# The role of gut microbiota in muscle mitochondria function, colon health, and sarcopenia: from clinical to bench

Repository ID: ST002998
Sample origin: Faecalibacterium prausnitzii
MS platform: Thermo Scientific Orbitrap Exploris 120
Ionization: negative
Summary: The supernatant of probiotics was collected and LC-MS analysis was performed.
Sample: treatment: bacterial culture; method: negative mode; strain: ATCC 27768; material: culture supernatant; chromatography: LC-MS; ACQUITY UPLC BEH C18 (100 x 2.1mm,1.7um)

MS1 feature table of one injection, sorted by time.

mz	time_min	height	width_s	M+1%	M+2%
130.1	1.03	1.6e6	21	-	-
255.2	1.03	1.5e6	17	-	-
154.0	1.03	6.6e5	11	-	-
315.1	1.03	6.5e5	8	-	-
187.0	1.03	6.3e5	10	-	-
343.1	1.03	6.0e5	6	-	-
468.2	1.03	3.9e5	9	-	-
282.1	1.03	3.0e5	5	-	-
138.0	1.03	2.6e5	25	-	-
71.0	1.04	2.6e6	11	-	-
450.3	1.04	2.2e6	6	17	18
382.2	1.04	9.4e5	7	-	-
440.2	1.04	8.8e5	4	-	-
367.2	1.04	6.5e5	4	-	-
523.3	1.04	4.5e5	7	-	-
312.1	1.04	4.0e5	9	-	-
505.3	1.04	3.8e5	3	-	-
507.2	1.04	3.6e5	7	-	-
350.2	1.05	6.8e5	5	-	-
108.0	1.05	2.0e5	13	-	-
420.1	1.06	2.8e6	5	20	-
404.1	1.06	1.7e6	5	-	-
239.1	1.06	2.5e5	16	-	-
202.1	1.07	1.5e6	17	-	-
245.1	1.07	3.7e5	5	-	-
106.0	1.07	3.6e5	22	-	-
144.0	1.07	1.5e5	15	-	-
255.2	1.09	1.7e6	12	18	-
295.1	1.09	1.5e6	5	-	-
260.1	1.09	1.4e6	13	-	-
207.1	1.09	1.1e6	5	-	-
454.1	1.09	1.1e6	4	-	-
310.2	1.09	3.1e5	5	-	-
355.1	1.09	2.3e5	10	-	-
238.1	1.09	2.0e5	8	-	-
110.0	1.09	1.9e5	6	-	-
350.2	1.11	4.9e5	3	-	-
149.0	1.12	2.6e6	17	-	-
298.1	1.12	5.8e5	4	-	-
196.1	1.12	4.6e5	5	-	-
247.0	1.12	3.3e5	5	-	-
329.2	1.12	2.2e5	5	-	-
152.0	1.12	1.7e5	7	-	-
336.1	1.12	1.7e5	4	-	-
328.1	1.12	1.5e5	6	-	-
326.2	1.12	1.4e5	4	-	-
220.1	1.13	2.1e6	14	14	-
145.1	1.13	2.0e6	9	-	-
301.1	1.13	1.6e6	16	-	-
143.0	1.13	1.5e6	14	-	-
280.0	1.13	1.3e6	11	-	-
178.1	1.13	9.6e5	12	-	-
230.1	1.13	8.8e5	19	-	-
393.1	1.13	7.7e5	7	22	26
378.9	1.13	4.5e5	9	-	-
310.0	1.13	4.3e5	11	-	-
372.1	1.13	3.7e5	5	-	-
151.1	1.13	3.5e5	6	-	-
348.0	1.13	3.4e5	6	-	-
466.1	1.13	2.4e5	11	-	-
356.2	1.13	1.9e5	7	-	-
556.0	1.13	1.8e5	9	-	-
206.1	1.13	1.8e5	3	-	-
268.1	1.13	1.4e5	3	-	-
363.0	1.14	2.6e6	10	15	-
382.2	1.14	1.4e6	10	23	-
194.0	1.14	1.4e6	9	-	-
167.0	1.14	1.1e6	9	-	-
252.0	1.14	9.1e5	13	-	-
247.0	1.14	3.3e5	7	-	-
411.2	1.14	3.1e5	3	-	-
311.1	1.14	2.9e5	9	-	-
137.0	1.14	2.2e5	9	-	-
514.3	1.14	2.1e5	3	-	-
409.1	1.14	1.2e5	5	-	-
484.1	1.15	1.2e6	5	30	-
410.1	1.15	2.6e5	5	-	-
332.1	1.15	2.5e5	6	-	-
208.1	1.15	1.7e5	7	-	-
370.2	1.15	1.2e5	3	-	-
313.1	1.16	2.2e6	6	-	-
212.1	1.16	8.5e5	7	-	-
193.0	1.16	3.2e5	7	-	-
353.0	1.17	1.5e6	6	14	-
375.1	1.17	8.0e5	5	23	-
174.0	1.17	5.7e5	8	-	-
383.0	1.17	4.8e5	9	-	-
242.1	1.17	4.1e5	5	-	-
348.0	1.17	3.5e5	6	-	-
188.0	1.17	2.8e5	10	-	-
344.1	1.17	2.3e5	7	-	-
342.2	1.17	1.6e5	3	-	-
270.1	1.19	4.9e5	5	-	-
384.1	1.19	4.0e5	5	-	-
378.1	1.19	3.1e5	5	-	-
456.2	1.19	2.4e5	5	-	-
336.2	1.19	1.7e5	5	-	-
213.1	1.20	9.0e5	7	-	-
321.1	1.20	7.5e5	9	-	-
86.0	1.20	5.1e5	7	-	-
173.1	1.20	4.1e5	5	-	-
241.1	1.20	2.8e5	5	-	-
329.2	1.20	2.0e5	5	-	-
146.1	1.20	1.6e5	5	-	-
91.0	1.20	1.4e5	7	-	-
74.0	1.20	1.3e5	7	-	-
224.1	1.21	2.1e6	5	-	-
556.2	1.21	4.4e5	6	25	-
139.0	1.21	3.1e5	9	-	-
155.0	1.21	2.7e5	9	-	-
340.1	1.21	2.5e5	13	-	-
473.2	1.21	2.3e5	6	-	-
492.1	1.21	1.6e5	5	-	-
448.2	1.22	2.5e5	6	-	-
184.1	1.23	2.5e6	5	-	-
195.1	1.23	9.7e5	5	-	-
406.1	1.23	7.3e5	5	19	-
376.2	1.23	1.5e5	6	-	-
189.0	1.24	7.6e5	15	-	-
253.1	1.24	6.6e5	5	17	-
124.0	1.24	5.9e5	5	-	-
141.0	1.24	5.7e5	9	-	-
438.1	1.24	5.2e5	3	22	18
230.1	1.24	4.5e5	5	-	-
445.2	1.24	3.4e5	6	-	-
163.1	1.24	3.2e5	6	-	-
90.0	1.24	2.6e5	6	-	-
231.1	1.24	2.6e5	9	-	-
288.0	1.24	2.1e5	11	-	-
359.1	1.24	1.8e5	5	-	-
334.1	1.24	1.6e5	8	-	-
227.1	1.25	1.0e6	9	17	-
258.0	1.25	1.0e6	19	-	-
447.1	1.25	8.3e5	3	-	-
228.0	1.25	7.2e5	3	-	-
241.1	1.25	3.5e5	4	-	-
209.1	1.25	3.2e5	4	-	-
423.2	1.25	2.6e5	3	-	-
120.0	1.25	1.7e5	3	-	-
336.2	1.25	1.5e5	6	-	-
421.2	1.26	7.1e5	4	-	-
329.2	1.26	4.8e5	3	-	-
357.0	1.26	2.5e5	4	25	-
151.1	1.26	1.2e5	4	-	-
134.0	1.27	7.0e5	6	-	-
331.1	1.27	6.2e5	19	-	-
285.2	1.27	5.8e5	3	-	-
351.1	1.27	2.8e5	5	-	-
308.1	1.27	2.6e5	9	-	-
429.1	1.27	1.7e5	6	-	-
400.2	1.27	1.2e5	17	-	-
187.0	1.29	1.9e6	5	-	-
265.1	1.29	8.3e5	7	-	-
339.1	1.29	5.4e5	5	-	-
485.3	1.29	3.5e5	16	-	-
261.1	1.29	3.1e5	8	-	-
409.1	1.29	2.1e5	4	-	-
550.2	1.29	1.5e5	3	-	-
374.2	1.29	1.4e5	11	38	-
352.2	1.29	1.3e5	22	-	-
305.1	1.30	1.8e6	5	13	-
243.1	1.30	1.7e6	8	-	-
285.1	1.30	1.6e6	5	-	-
269.1	1.30	7.4e5	7	-	-
287.0	1.30	6.1e5	16	-	-
342.2	1.30	5.6e5	11	22	-
349.1	1.30	2.9e5	20	-	-
392.2	1.30	2.8e5	13	-	-
182.0	1.30	2.1e5	8	-	-
465.2	1.30	2.0e5	10	-	-
268.8	1.30	1.7e5	4	-	-
376.2	1.30	1.7e5	3	-	-
422.2	1.31	4.0e5	6	-	-
838.0	1.35	1.5e5	3	48	-
291.1	1.36	9.1e5	3	-	-
405.1	1.36	4.3e5	8	-	-
318.1	1.36	3.2e5	8	-	-
130.1	1.36	1.5e5	3	-	-
220.0	1.37	1.5e6	5	-	-
333.1	1.37	6.0e5	8	-	-
222.0	1.37	5.3e5	5	-	-
411.1	1.37	4.5e5	5	23	-
293.1	1.37	2.2e5	5	-	-
418.2	1.37	1.8e5	14	-	-
286.1	1.37	1.8e5	10	-	-
284.8	1.37	1.5e5	3	-	-
424.2	1.37	1.3e5	9	-	-
329.1	1.39	2.6e6	5	18	-
277.1	1.39	1.6e6	21	-	-
227.1	1.39	1.2e6	6	-	-
199.0	1.39	1.0e6	12	-	-
299.1	1.39	6.4e5	14	-	-
297.2	1.39	3.6e5	3	-	-
229.1	1.39	3.5e5	3	-	-
255.2	1.39	3.3e5	6	-	-
307.1	1.39	3.0e5	9	-	-
309.2	1.39	2.3e5	3	34	-
324.1	1.39	2.2e5	9	-	-
179.1	1.39	1.8e5	8	-	-
413.1	1.39	1.7e5	5	-	-
465.2	1.39	1.6e5	11	-	-
346.2	1.39	1.3e5	9	-	-
356.3	1.40	2.2e5	7	-	-
154.9	1.40	1.4e5	8	-	-
164.1	1.41	9.2e5	6	-	-
365.2	1.41	8.0e5	10	-	-
289.1	1.41	4.2e5	9	-	-
150.9	1.41	4.2e5	7	-	-
238.1	1.41	2.5e5	7	-	-
385.1	1.41	2.5e5	5	-	-
312.2	1.41	2.4e5	11	-	-
210.8	1.41	1.6e5	8	-	-
112.1	1.42	8.2e5	7	-	-
250.9	1.42	7.0e5	7	-	-
226.0	1.42	4.3e5	9	-	-
480.9	1.42	1.7e5	6	-	-
148.0	1.43	1.8e6	8	-	-
94.9	1.44	2.5e6	18	-	-
437.2	1.44	1.6e6	7	24	-
235.0	1.44	1.4e6	5	-	-
360.1	1.44	1.2e6	6	22	-
248.1	1.44	8.2e5	25	-	-
150.0	1.44	6.9e5	8	-	-
108.9	1.44	5.5e5	14	-	-
439.2	1.44	5.0e5	7	23	-
152.9	1.44	4.2e5	8	-	-
110.9	1.44	3.9e5	14	-	-
99.0	1.44	3.4e5	11	-	-
266.9	1.44	3.3e5	6	-	-
309.1	1.44	2.3e5	5	-	-
482.9	1.44	1.8e5	6	-	-
619.0	1.44	1.7e5	4	-	-
329.2	1.45	1.4e6	11	20	-
131.0	1.45	6.2e5	11	-	-
252.9	1.45	4.9e5	6	14	-
198.1	1.45	4.7e5	8	-	-
205.1	1.45	4.3e5	6	-	-
295.1	1.45	4.1e5	7	-	-
322.1	1.45	3.6e5	7	-	-
283.2	1.45	2.8e5	7	-	-
293.2	1.45	2.6e5	8	-	-
349.1	1.45	1.7e5	5	-	-
378.2	1.45	1.3e5	10	-	-
243.1	1.46	2.2e6	7	12	-
328.1	1.46	1.7e6	9	-	-
290.1	1.46	4.3e5	5	-	-
270.1	1.46	3.7e5	8	-	-
241.2	1.46	3.4e5	3	-	-
317.1	1.46	2.3e5	11	-	-
210.1	1.46	2.2e5	9	-	-
272.2	1.46	1.9e5	9	-	-
366.2	1.46	1.4e5	9	-	-
354.1	1.46	1.4e5	5	-	-
302.1	1.47	6.4e5	6	-	-
214.1	1.47	6.2e5	9	-	-
306.1	1.47	5.9e5	6	-	-
307.1	1.47	4.6e5	7	-	-
96.9	1.47	4.6e5	9	-	-
275.1	1.47	3.9e5	9	-	-
373.1	1.47	3.4e5	12	-	-
351.1	1.47	3.2e5	10	-	-
176.1	1.47	3.2e5	9	-	-
219.0	1.47	2.9e5	9	-	-
305.2	1.47	2.7e5	9	-	-
92.0	1.47	2.4e5	5	-	-
267.1	1.47	2.4e5	3	-	-
253.1	1.47	2.2e5	7	-	-
944.4	1.47	2.0e5	4	-	-
157.0	1.47	2.0e5	5	-	-
445.1	1.47	1.9e5	5	-	-
353.1	1.47	1.6e5	11	-	-
838.4	1.47	1.2e5	13	-	-
429.1	1.49	5.7e5	3	22	-
177.0	1.49	3.3e5	10	-	-
140.0	1.49	3.1e5	8	-	-
944.0	1.49	2.6e5	3	-	-
179.1	1.49	2.0e5	5	-	-
246.1	1.49	1.8e5	11	-	-
225.0	1.49	1.7e5	4	-	-
153.1	1.49	1.4e5	5	-	-
1052.6	1.49	1.2e5	4	-	-
242.0	1.50	1.9e6	4	-	-
229.1	1.50	6.8e5	12	-	-
367.1	1.50	3.4e5	11	-	-
231.0	1.50	2.1e5	15	-	-
836.6	1.50	2.0e5	8	-	-
431.1	1.50	1.9e5	5	-	-
783.6	1.50	1.2e5	6	-	-
369.1	1.50	1.2e5	10	-	-
942.5	1.51	1.8e5	3	-	-
1107.0	1.51	1.4e5	7	-	-
930.2	1.51	1.2e5	5	72	-
982.3	1.51	1.2e5	8	-	-
890.5	1.52	1.2e5	7	90	-
904.7	1.52	1.1e5	3	73	-
337.1	1.53	3.3e5	6	-	-
943.0	1.53	2.2e5	6	-	-
335.1	1.54	9.9e5	7	15	-
129.0	1.54	1.6e5	7	-	-
942.5	1.54	1.6e5	7	-	-
152.1	1.55	4.0e5	8	-	-
916.5	1.55	1.4e5	6	-	-
1078.5	1.55	1.3e5	8	74	-
1014.0	1.56	1.9e5	5	-	-
124.1	1.56	1.3e5	7	-	-
903.7	1.56	1.2e5	11	-	-
263.1	1.58	7.1e5	5	-	-
942.5	1.58	1.8e5	7	-	-
1013.3	1.58	1.4e5	15	-	-
947.9	1.58	1.2e5	8	-	-
930.7	1.58	1.2e5	9	-	-
265.1	1.59	2.1e5	5	-	-
891.5	1.59	1.7e5	9	49	-
891.0	1.59	1.4e5	5	-	-
984.7	1.59	1.2e5	10	-	-
785.6	1.59	1.2e5	9	-	-
917.5	1.59	1.2e5	9	-	-
931.1	1.59	1.1e5	11	76	-
1050.7	1.60	1.9e5	5	-	-
697.3	1.60	1.6e5	13	-	-
902.8	1.60	1.3e5	5	-	-
889.5	1.60	1.3e5	11	-	-
840.6	1.60	1.2e5	8	-	-
660.0	1.60	1.1e5	14	-	-
904.2	1.61	1.2e5	7	-	-
223.0	1.62	1.2e6	7	-	-
766.0	1.62	1.7e5	10	-	-
1078.5	1.62	1.3e5	5	102	-
147.1	1.63	2.6e6	9	-	-
235.0	1.63	6.7e5	5	-	-
838.0	1.63	6.4e5	15	-	-
225.0	1.63	4.0e5	7	-	-
181.0	1.63	3.6e5	5	-	-
946.5	1.63	2.7e5	15	-	-
892.5	1.63	1.7e5	9	-	-
932.2	1.63	1.4e5	9	-	-
1078.0	1.63	1.3e5	9	69	-
944.0	1.64	6.3e5	12	84	-
944.5	1.64	4.5e5	14	-	-
694.0	1.64	2.8e5	15	-	-
1018.0	1.64	2.3e5	11	-	-
1052.7	1.64	1.9e5	11	58	-
499.0	1.64	1.8e5	16	-	-
891.0	1.64	1.6e5	5	-	-
925.0	1.64	1.3e5	12	-	-
929.0	1.64	1.2e5	5	-	-
919.0	1.64	1.2e5	4	-	-
905.2	1.64	1.2e5	9	87	-
878.2	1.64	1.2e5	9	-	-
980.7	1.65	4.6e5	14	-	-
694.7	1.65	3.5e5	15	-	-
927.0	1.65	2.4e5	6	-	-
345.1	1.65	2.3e5	5	-	-
942.0	1.65	2.0e5	13	-	-
1053.0	1.65	2.0e5	12	-	-
1012.3	1.65	1.8e5	5	37	-
732.0	1.65	1.8e5	13	-	-
1105.0	1.65	1.8e5	9	87	-
1018.7	1.65	1.7e5	17	-	-
931.7	1.65	1.5e5	3	62	-
870.7	1.65	1.4e5	9	-	-
917.0	1.65	1.4e5	10	79	-
1105.5	1.65	1.2e5	4	93	-
698.0	1.65	1.2e5	15	-	-
157.0	1.67	1.2e6	4	-	-
982.0	1.67	3.8e5	15	-	-
837.3	1.67	3.5e5	15	-	-
978.7	1.67	3.4e5	15	-	-
1014.7	1.67	2.7e5	15	31	-
984.0	1.67	2.2e5	6	-	-
696.7	1.67	1.9e5	17	-	-
1033.7	1.67	1.6e5	6	-	-
892.0	1.67	1.6e5	6	-	-
930.8	1.67	1.5e5	7	-	-
948.5	1.67	1.4e5	9	-	-
929.7	1.67	1.4e5	6	-	-
800.7	1.67	1.3e5	7	-	-
903.2	1.67	1.3e5	3	-	-
729.5	1.67	1.3e5	10	-	-
906.7	1.67	1.3e5	5	-	-
980.0	1.68	4.9e5	15	-	-
979.3	1.68	4.5e5	15	-	-
1050.0	1.68	3.4e5	7	52	-
1015.3	1.68	3.1e5	13	-	-
839.0	1.68	3.0e5	12	-	-
872.7	1.68	2.7e5	13	-	-
285.0	1.68	2.6e5	7	-	-
783.7	1.68	2.5e5	9	-	-
1052.7	1.68	2.4e5	4	46	-
871.3	1.68	2.0e5	8	-	-
765.3	1.68	1.8e5	7	-	-
927.7	1.68	1.7e5	14	-	-
1103.5	1.68	1.6e5	6	-	-
803.3	1.68	1.6e5	7	-	-
1011.7	1.68	1.5e5	5	-	-
917.5	1.68	1.4e5	3	-	-
518.0	1.68	1.3e5	5	-	-
1103.0	1.68	1.3e5	9	-	-
1048.0	1.68	1.2e5	7	-	-
1011.2	1.68	1.2e5	6	-	-
